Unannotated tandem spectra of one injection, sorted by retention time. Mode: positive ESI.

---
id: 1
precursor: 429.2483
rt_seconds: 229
x: [102.060, 116.074, 120.089, 157.075, 158.085, 170.054, 183.151, 210.087, 221.125, 227.152, 273.122, 298.064, 298.176, 311.121, 312.167, 316.168, 405.134, 429.249]
y: [9, 18, 10, 9, 15, 13, 9, 10, 11, 17, 9, 14, 41, 9, 10, 28, 10, 100]

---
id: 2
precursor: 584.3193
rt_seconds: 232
x: [116.072, 136.076, 183.147, 211.143, 217.116, 229.154, 230.149, 231.126, 235.141, 244.129, 251.149, 259.114, 263.138, 326.202, 342.172, 352.140, 360.187, 383.211]
y: [14, 11, 16, 14, 11, 100, 24, 17, 13, 14, 14, 14, 39, 33, 15, 11, 44, 11]

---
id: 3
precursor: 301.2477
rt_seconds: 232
x: [95.008, 106.985, 110.004, 116.071, 130.083, 147.111, 160.052, 172.081, 200.153, 211.103, 238.206, 247.116, 248.120, 264.065, 273.081, 273.143, 275.118, 279.712]
y: [9, 9, 9, 57, 28, 24, 14, 24, 22, 23, 18, 100, 54, 9, 15, 20, 51, 9]

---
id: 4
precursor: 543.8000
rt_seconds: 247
x: [116.071, 117.072, 130.067, 183.150, 215.133, 218.099, 227.144, 229.151, 233.138, 234.140, 245.116, 255.117, 261.119, 326.198, 335.133, 386.182, 392.167, 505.250]
y: [100, 11, 9, 24, 11, 12, 10, 54, 15, 9, 14, 11, 10, 10, 12, 10, 12, 17]

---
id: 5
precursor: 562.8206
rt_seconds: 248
x: [116.071, 181.100, 199.105, 199.143, 200.145, 217.133, 229.159, 230.160, 244.128, 245.116, 245.125, 285.112, 342.178, 344.183, 428.296, 454.745, 455.275, 555.317]
y: [53, 25, 27, 45, 32, 36, 63, 53, 27, 27, 29, 38, 43, 100, 26, 29, 25, 29]

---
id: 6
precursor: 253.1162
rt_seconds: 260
x: [103.996, 165.852, 179.010, 207.086, 207.113, 208.112, 241.797]
y: [8, 9, 9, 16, 100, 35, 9]

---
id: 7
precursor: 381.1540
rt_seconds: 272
x: [105.032, 109.087, 132.081, 144.129, 146.034, 206.058, 229.164, 231.121, 231.155, 251.130, 268.166, 273.131, 301.110, 305.154, 308.139, 362.192, 364.073, 381.155]
y: [15, 6, 7, 9, 9, 10, 9, 10, 7, 6, 6, 8, 7, 6, 8, 7, 6, 100]

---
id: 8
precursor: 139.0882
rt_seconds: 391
x: [109.074, 120.045, 121.063, 139.086]
y: [6, 19, 11, 100]

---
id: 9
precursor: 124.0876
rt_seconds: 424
x: [124.088]
y: [100]

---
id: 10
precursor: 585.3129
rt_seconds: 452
x: [113.076, 198.924, 198.978, 216.985, 226.084, 246.143, 269.062, 339.138, 345.180, 368.756, 493.266, 494.255, 494.285, 494.953, 495.760, 526.575, 566.247, 585.308]
y: [8, 14, 21, 16, 11, 14, 12, 12, 7, 5, 17, 25, 27, 6, 9, 5, 9, 100]

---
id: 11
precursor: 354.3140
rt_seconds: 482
x: [113.082, 131.090, 142.927, 149.089, 225.212, 226.791, 241.913, 263.265, 283.967, 299.260, 313.303, 314.273, 327.681, 331.305, 332.306, 338.069, 352.149]
y: [14, 21, 19, 22, 26, 7, 7, 17, 7, 23, 11, 19, 4, 100, 37, 7, 11]

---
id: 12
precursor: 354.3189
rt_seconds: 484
x: [98.928, 132.939, 179.024, 236.843, 294.331, 297.238, 313.285, 314.283, 331.261, 331.300, 332.300, 333.157, 333.301, 354.320]
y: [5, 5, 14, 11, 10, 15, 14, 11, 17, 44, 19, 5, 17, 100]

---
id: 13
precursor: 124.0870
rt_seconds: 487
x: [95.091, 124.085]
y: [6, 100]

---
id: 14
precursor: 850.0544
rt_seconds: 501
x: [230.925, 245.937, 248.903, 288.008, 292.915, 320.930, 329.973, 333.014, 521.177, 523.944, 543.922, 563.945, 579.561, 599.441, 655.967, 675.988, 808.010, 808.998]
y: [9, 12, 16, 9, 13, 9, 12, 12, 13, 21, 14, 9, 11, 10, 17, 14, 100, 22]

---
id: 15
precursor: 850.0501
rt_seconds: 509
x: [254.890, 297.957, 299.266, 309.016, 350.967, 364.138, 451.951, 503.924, 543.967, 675.896, 675.956, 676.003, 678.891, 807.845, 807.999, 808.999, 810.017, 850.041]
y: [10, 9, 8, 10, 8, 7, 12, 11, 7, 9, 8, 8, 8, 9, 100, 18, 7, 23]

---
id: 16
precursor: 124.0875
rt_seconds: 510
x: [88.104, 124.089]
y: [4, 100]

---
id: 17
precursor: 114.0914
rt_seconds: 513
x: [113.062, 114.091]
y: [16, 100]

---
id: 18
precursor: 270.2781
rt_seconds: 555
x: [110.071, 193.860, 202.045, 231.075, 239.040, 249.102, 270.275]
y: [5, 5, 7, 8, 5, 12, 100]

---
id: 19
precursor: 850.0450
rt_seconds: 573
x: [183.090, 225.031, 254.906, 297.292, 355.075, 371.107, 373.107, 446.095, 543.965, 679.095, 679.450, 685.425, 792.390, 807.410, 807.857, 807.994, 809.002, 850.053]
y: [8, 8, 8, 8, 19, 21, 10, 15, 11, 8, 9, 10, 11, 9, 10, 100, 26, 44]

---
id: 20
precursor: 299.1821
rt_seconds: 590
x: [106.847, 123.116, 160.821, 165.164, 187.867, 251.057, 256.905, 282.942, 299.181]
y: [4, 9, 5, 12, 5, 13, 8, 17, 100]

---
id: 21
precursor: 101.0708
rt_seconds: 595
x: [83.340, 89.720, 101.072]
y: [2, 2, 100]

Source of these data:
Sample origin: Staphylococcus epidermidis
Instrument: maXis
Run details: material: bacterial culture supernatant extract; setting: healthy human skin isolate; medium: Tryptic Soy Broth; extract: methanol
Title: Staphylococcus healthy skin isolates
